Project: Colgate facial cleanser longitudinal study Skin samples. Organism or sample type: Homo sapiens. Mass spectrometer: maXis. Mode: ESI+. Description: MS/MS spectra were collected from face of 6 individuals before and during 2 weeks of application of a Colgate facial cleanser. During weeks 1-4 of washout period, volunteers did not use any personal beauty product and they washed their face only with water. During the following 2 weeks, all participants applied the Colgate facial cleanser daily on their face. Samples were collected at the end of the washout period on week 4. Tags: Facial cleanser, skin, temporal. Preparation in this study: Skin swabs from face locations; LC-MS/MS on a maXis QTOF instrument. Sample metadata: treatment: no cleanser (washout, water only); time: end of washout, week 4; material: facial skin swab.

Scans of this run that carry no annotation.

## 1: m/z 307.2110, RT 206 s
strong (>30%): 171.013 239.110 307.212
medium (5-30%): 123.045 124.050 177.110 207.043 223.120 263.234 271.163 288.197 289.192 290.279 305.130

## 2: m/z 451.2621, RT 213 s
strong (>30%): 451.267
medium (5-30%): 98.062 165.051 177.111 185.123 188.102 210.081 235.125 249.143 291.125 297.119 351.199 449.207 449.252

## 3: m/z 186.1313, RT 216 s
strong (>30%): 99.080 163.115 186.133
medium (5-30%): 85.031 94.071 109.102 145.097 151.114 161.965 167.007 179.975 181.134

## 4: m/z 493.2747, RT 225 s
strong (>30%): 491.263 493.277
medium (5-30%): 99.039 125.061 133.089 168.107 175.122 186.103 193.086 292.162 298.118 411.128 463.278 472.965

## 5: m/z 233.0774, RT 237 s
strong (>30%): 233.074
medium (5-30%): 91.055 115.076 154.091 191.092 229.996
weak (<5%): 171.050

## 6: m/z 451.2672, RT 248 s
strong (>30%): 451.265
medium (5-30%): 249.146 251.130 261.109 291.167 309.166 310.164 335.181 353.195 394.229 399.259 431.242 433.245 449.243

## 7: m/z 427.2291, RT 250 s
strong (>30%): 285.081 385.166 393.224 427.225
medium (5-30%): 148.110 195.142 229.050 267.072 286.085 367.177 380.172 391.244 425.177 425.246

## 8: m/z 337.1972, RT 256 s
strong (>30%): 101.061 141.092 151.113 176.117 236.105 239.126 263.174 275.063 275.214 282.113 291.237 299.204 318.083 321.215

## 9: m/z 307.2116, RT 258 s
strong (>30%): 307.214
medium (5-30%): 96.092 149.058 153.004 171.013 209.111 229.102 232.137 239.110 263.167 283.065 291.204 299.069 305.139

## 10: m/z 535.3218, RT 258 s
strong (>30%): 533.301 535.316
medium (5-30%): 133.085 143.103 164.110 165.093 177.054 261.103 419.231 435.221 463.275 501.312 517.285 519.332

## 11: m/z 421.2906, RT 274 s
strong (>30%): 421.290
medium (5-30%): 403.276 419.229 419.283
weak (<5%): 140.112 213.113 217.136 261.109 279.148 281.141 334.142 347.252 405.217 405.293

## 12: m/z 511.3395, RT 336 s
strong (>30%): 511.337
medium (5-30%): 125.101 159.091 167.104 245.145 263.075 300.294 351.180 435.292 477.316 493.315 494.332 509.278 509.319

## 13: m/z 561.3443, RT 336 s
strong (>30%): 561.349
medium (5-30%): 142.092 173.135 227.129 267.155 274.073 326.019 347.219 374.232 419.239 545.387 559.273 559.309 559.363

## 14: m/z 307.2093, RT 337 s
strong (>30%): 137.007 223.114 305.170 307.212
medium (5-30%): 93.069 121.105 127.113 141.091 151.118 155.014 175.070 239.109 265.173 291.191

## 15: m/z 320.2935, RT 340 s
strong (>30%): 320.296
medium (5-30%): 96.050 122.061 123.116 151.101 159.076 175.150 177.136 211.968 217.161 255.070 261.107 289.174 291.142

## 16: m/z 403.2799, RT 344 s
strong (>30%): 147.122 303.165 401.228 401.283 403.280
medium (5-30%): 99.039 169.034 177.125 244.957 269.053 290.124 344.189 375.199 383.112

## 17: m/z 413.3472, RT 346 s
strong (>30%): 133.067 281.148 336.227 411.270 413.345
medium (5-30%): 109.070 138.097 165.132 189.126 199.127 206.192 271.184 338.267 372.144

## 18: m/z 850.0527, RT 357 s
strong (>30%): 808.001 850.042
medium (5-30%): 431.943 453.155 809.006
weak (<5%): 173.134 209.164 340.926 359.944 373.197 543.984 675.968 693.994 848.531

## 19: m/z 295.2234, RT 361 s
strong (>30%): 277.211 295.221
medium (5-30%): 109.101 127.075 193.065 219.211 231.204 237.112 253.165 259.168 261.219 277.180 293.211 293.244

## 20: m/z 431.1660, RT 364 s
strong (>30%): 93.067 113.966 131.969 179.004 193.070 205.056 260.161 285.158 287.170 369.159 385.136 403.144 408.146 426.154

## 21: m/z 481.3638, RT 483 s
strong (>30%): 463.400 481.363
medium (5-30%): 87.046 107.046 177.090 177.109 207.097 239.150 464.399 465.370 478.347 479.269 479.336 479.374

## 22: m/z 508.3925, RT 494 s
strong (>30%): 87.040 121.101 130.121 143.105 195.095 207.099 207.174 253.251 269.204 318.134 350.248 489.388 494.460 506.369

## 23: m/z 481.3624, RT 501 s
strong (>30%): 479.368 481.363
medium (5-30%): 111.080 150.069 181.124 187.108 192.110 233.175 273.224 285.154 293.171 323.160 425.201 479.232

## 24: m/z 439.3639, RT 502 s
strong (>30%): 99.080 109.098 112.083 179.029 183.135 212.147 225.067 229.161 237.171 269.247 273.215 291.180 423.360 437.211

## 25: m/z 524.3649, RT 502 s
strong (>30%): 125.059 164.115 165.115 173.148 179.104 237.114 237.154 285.282 298.283 521.366 522.393 524.364
medium (5-30%): 238.085 239.136

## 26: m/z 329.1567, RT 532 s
strong (>30%): 329.157
medium (5-30%): 155.100 161.098 181.015 197.079 207.117 235.172 255.114 255.159 271.163 274.190 275.210 277.219 327.259

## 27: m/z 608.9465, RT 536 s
strong (>30%): 115.110 173.154 608.955
medium (5-30%): 81.028 101.096 175.129 231.197 251.184 272.199 289.237 369.270 601.419 606.497 607.429

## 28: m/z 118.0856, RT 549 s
strong (>30%): 118.086
medium (5-30%): 118.121

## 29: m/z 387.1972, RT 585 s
strong (>30%): 81.037 100.079 101.059 123.043 139.108 149.043 157.155 179.099 225.043 255.115 329.178 335.192 339.346 385.177

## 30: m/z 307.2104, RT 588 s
strong (>30%): 139.110 239.113 307.208
medium (5-30%): 108.089 113.057 149.960 169.119 171.019 171.917 221.114 251.024 271.166 305.186
